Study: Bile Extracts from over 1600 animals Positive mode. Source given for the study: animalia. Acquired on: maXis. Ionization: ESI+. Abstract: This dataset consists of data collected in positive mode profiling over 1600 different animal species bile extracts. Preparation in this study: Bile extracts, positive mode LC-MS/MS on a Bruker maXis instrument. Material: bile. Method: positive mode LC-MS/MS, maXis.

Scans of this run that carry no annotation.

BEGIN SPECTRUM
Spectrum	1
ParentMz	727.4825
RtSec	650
m/z|abundance
146.9822|134
164.9904|56
207.0648|58
281.2487|48
301.2112|385
302.2234|47
306.2805|47
315.1706|66
315.1975|67
317.2105|89
319.2070|48
387.0268|50
403.2488|176
404.2560|127
542.4236|76
542.4794|210
543.4652|119
543.4946|94
659.4589|88
659.5087|113
660.4608|91
660.5937|58
662.5704|66
662.6171|172
666.4923|230
667.4831|67
685.4354|266
685.5328|78
686.3777|102
686.4282|215
687.4472|92
709.5916|55
724.6432|50
725.5942|127
725.6534|134
727.4833|999
END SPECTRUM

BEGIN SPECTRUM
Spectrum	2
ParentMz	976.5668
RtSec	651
m/z|abundance
158.9662|148
226.9498|999
294.9386|129
704.6176|204
705.6092|131
END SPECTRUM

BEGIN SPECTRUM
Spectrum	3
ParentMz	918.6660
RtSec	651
m/z|abundance
111.0684|61
131.0828|54
146.9784|97
158.9680|54
226.9543|111
303.9913|51
403.2605|65
634.4507|56
849.6606|104
850.5395|113
850.6713|999
851.5114|72
851.5681|80
851.6291|213
851.6809|629
852.6801|160
853.6721|61
915.6657|65
915.7159|121
END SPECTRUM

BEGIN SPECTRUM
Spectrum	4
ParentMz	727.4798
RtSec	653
m/z|abundance
107.0883|42
121.1010|27
135.0041|36
146.9801|63
301.2007|169
302.2098|42
303.2117|27
315.1821|34
317.1144|32
327.2095|53
342.2442|29
403.1941|40
403.2545|171
421.2573|49
499.4683|29
520.4880|29
542.4799|154
543.5013|67
544.5049|35
659.4985|37
660.4737|48
660.5901|33
662.5884|101
663.6341|37
666.4354|53
666.4846|58
667.4763|65
685.4453|239
686.4032|97
687.4443|71
724.5958|36
725.4694|52
725.5358|47
725.5921|92
725.6270|65
727.4773|999
END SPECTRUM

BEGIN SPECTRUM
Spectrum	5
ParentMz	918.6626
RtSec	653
m/z|abundance
146.9842|107
158.9627|125
217.1193|61
226.9361|116
226.9594|97
443.1494|50
666.5003|50
780.5605|70
782.5859|67
784.5864|52
785.4277|91
850.4446|61
850.5109|67
850.6810|999
851.5590|88
851.6693|507
852.6134|107
852.6689|150
853.6560|73
918.6713|73
END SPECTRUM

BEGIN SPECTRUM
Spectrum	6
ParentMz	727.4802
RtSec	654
m/z|abundance
146.9815|44
226.9438|28
265.2574|27
301.2138|120
315.1871|60
327.2202|29
403.2478|75
447.3181|26
502.4953|28
542.4329|43
542.4850|133
543.4126|39
543.4934|62
656.4950|34
659.5057|44
659.5430|33
660.5140|42
660.5726|84
661.5561|56
662.6062|73
663.6109|50
666.3987|25
666.4775|80
667.4462|29
667.4943|44
685.4394|173
686.4490|93
724.5640|39
725.4471|49
725.5410|40
725.5936|41
725.6453|85
725.7056|28
727.4834|999
END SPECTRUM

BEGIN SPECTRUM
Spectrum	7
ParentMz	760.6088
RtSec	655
m/z|abundance
135.0520|67
158.9492|63
184.0728|325
226.9479|123
284.0058|54
349.2122|52
351.2121|75
354.2212|60
362.2395|83
366.1896|53
441.3474|52
493.2633|54
689.6250|61
690.6274|77
692.3737|53
692.6177|999
693.4379|87
693.5240|103
693.6192|442
694.6249|103
704.6078|93
714.5836|94
715.6089|66
757.5735|77
758.4937|62
758.6404|70
758.6727|87
END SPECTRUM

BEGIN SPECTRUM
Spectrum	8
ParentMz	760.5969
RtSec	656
m/z|abundance
107.0535|48
108.0819|62
158.9653|60
184.0751|298
216.9014|63
225.2236|51
226.9475|140
337.2526|68
351.2099|97
353.2353|60
355.2125|67
362.9342|56
440.3240|58
515.3977|53
688.6084|51
689.6177|74
692.3876|63
692.5024|232
692.6168|999
693.5233|95
693.6124|631
694.5627|85
694.6343|121
695.5698|47
756.5765|66
757.5703|66
757.6464|113
758.4962|73
758.6270|49
758.6597|56
760.5888|95
END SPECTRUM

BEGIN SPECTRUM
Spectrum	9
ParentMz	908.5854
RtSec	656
m/z|abundance
95.0883|42
156.0499|46
158.9643|614
176.9295|43
176.9736|45
189.0153|48
200.9375|44
226.9025|88
226.9511|999
227.9584|84
233.2305|44
268.9503|46
362.9050|111
430.9068|51
704.6212|113
705.6009|106
775.5782|41
838.6731|63
839.6946|46
840.6934|48
843.5277|41
904.6664|46
906.6072|41
END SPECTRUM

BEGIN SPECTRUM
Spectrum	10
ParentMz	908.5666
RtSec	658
m/z|abundance
135.0061|78
146.9826|65
158.9638|740
226.9149|168
226.9486|999
227.9571|124
243.9226|64
294.9414|51
308.1653|46
332.2261|47
362.9445|48
430.9182|56
430.9488|51
498.8931|54
669.5782|47
704.5590|49
704.6235|113
705.6019|77
837.5085|43
839.5779|41
905.6705|40
END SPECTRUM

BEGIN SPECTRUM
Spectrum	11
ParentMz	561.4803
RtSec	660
m/z|abundance
226.9525|46
488.5072|124
489.5387|76
525.5093|60
529.5031|46
559.4838|107
559.5472|66
561.4863|999
END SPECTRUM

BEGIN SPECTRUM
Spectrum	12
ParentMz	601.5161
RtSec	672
m/z|abundance
158.9637|193
226.9489|120
305.2371|115
319.2530|234
320.2600|47
598.6365|53
601.5137|999
END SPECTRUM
